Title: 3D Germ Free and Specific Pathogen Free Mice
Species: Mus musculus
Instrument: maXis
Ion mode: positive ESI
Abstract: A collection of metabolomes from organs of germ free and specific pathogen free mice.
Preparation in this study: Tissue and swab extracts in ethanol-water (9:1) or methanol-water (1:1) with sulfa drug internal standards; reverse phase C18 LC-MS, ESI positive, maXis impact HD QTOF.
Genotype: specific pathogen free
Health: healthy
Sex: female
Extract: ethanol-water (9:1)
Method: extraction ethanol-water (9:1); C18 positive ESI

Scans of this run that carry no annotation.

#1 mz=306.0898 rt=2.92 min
95.0833  13
98.9857  12
119.0320  12
120.0035  14
136.0608  100
137.0400  13
137.0658  11
149.0120  10
176.9577  12
178.9411  10
180.0811  9
185.0850  13
195.0293  10
199.1819  9
204.0309  13
250.0880  12
251.1831  9
267.1142  10

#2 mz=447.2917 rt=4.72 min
127.1022  19
131.0043  15
132.8996  15
151.0013  15
173.0032  17
183.0383  15
207.0806  19
213.0414  19
234.9554  18
245.0963  15
250.9693  17
251.0795  22
258.9134  18
268.9728  16
315.1023  16
343.9082  23
397.9216  15
447.2913  100

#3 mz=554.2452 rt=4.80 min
141.1028  7
148.0010  7
177.0691  6
180.0921  6
231.1290  7
395.2631  11
403.9120  6
413.2740  9
465.1587  6
500.2177  13
502.2656  11
518.2265  7
521.2921  7
536.2350  15
537.2732  10
537.3811  6
538.2803  8
554.2449  100

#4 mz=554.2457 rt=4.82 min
84.0913  11
120.0821  9
163.9732  10
188.8472  8
253.1914  8
274.9392  9
367.2201  9
395.2434  10
413.2623  15
436.1560  9
461.7663  11
518.2151  9
521.2605  10
533.2603  10
536.2356  17
537.2476  9
540.2005  9
554.2466  100

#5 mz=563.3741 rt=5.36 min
129.1024  9
143.1217  12
184.8122  10
232.1000  10
262.9400  8
276.0443  8
284.0947  8
329.1333  8
336.8304  9
339.2132  9
344.1553  11
353.9186  9
368.8787  10
369.9944  11
378.9493  8
401.0365  12
471.1552  11
563.3766  100

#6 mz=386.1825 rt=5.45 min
45.0127  10
149.0123  10
182.0743  10
195.8105  9
201.0298  10
217.1595  9
223.0547  8
229.0034  8
233.1884  100
234.1923  26
250.1294  12
264.7711  9
266.8907  9
275.1502  10
293.1078  9
303.2057  9
313.1966  8
347.0084  9

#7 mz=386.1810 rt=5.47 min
82.9775  7
161.0639  6
174.9908  7
175.1065  9
198.9888  7
217.1598  16
224.9424  8
228.8589  8
233.1892  100
234.1955  25
235.2151  7
250.0507  9
253.9700  7
259.0895  7
268.7611  7
289.1665  9
313.2070  8
329.1262  6

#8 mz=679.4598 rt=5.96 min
61.0820  8
80.9474  9
132.0050  8
192.0730  7
254.8606  8
257.1092  8
275.2058  10
316.9609  11
331.1846  10
357.0703  8
385.9854  8
399.1476  12
448.2776  8
455.7920  9
491.1590  10
528.7658  9
583.3826  8
679.4582  100

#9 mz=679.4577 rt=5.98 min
97.0336  10
134.0339  9
164.9237  11
185.1364  12
201.0210  14
245.8653  11
260.9803  9
291.2215  10
294.9820  11
352.8607  11
398.0322  11
445.4159  9
458.1842  10
474.9939  10
541.1007  10
549.2881  12
606.9792  10
679.4617  100

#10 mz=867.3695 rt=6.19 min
147.9970  3
437.1968  4
438.1906  3
453.1668  100
453.2332  3
454.1696  26
455.1673  10
462.0900  2

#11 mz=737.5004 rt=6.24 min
80.1144  18
132.1101  17
213.0703  13
268.9988  16
271.0927  14
300.9699  15
309.1426  14
371.2034  13
428.6613  14
437.1936  45
438.1906  12
444.9799  12
455.1260  15
543.1931  13
602.0970  14
642.3146  14
734.2309  14
737.4976  100

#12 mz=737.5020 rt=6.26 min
117.0905  9
129.1002  11
138.9598  9
155.1182  10
165.0925  9
343.0648  9
359.2226  12
431.2090  10
437.1936  31
469.4182  12
500.2679  11
524.4056  9
555.7043  10
661.0399  10
665.9708  10
677.2267  12
733.8762  13
737.5080  100
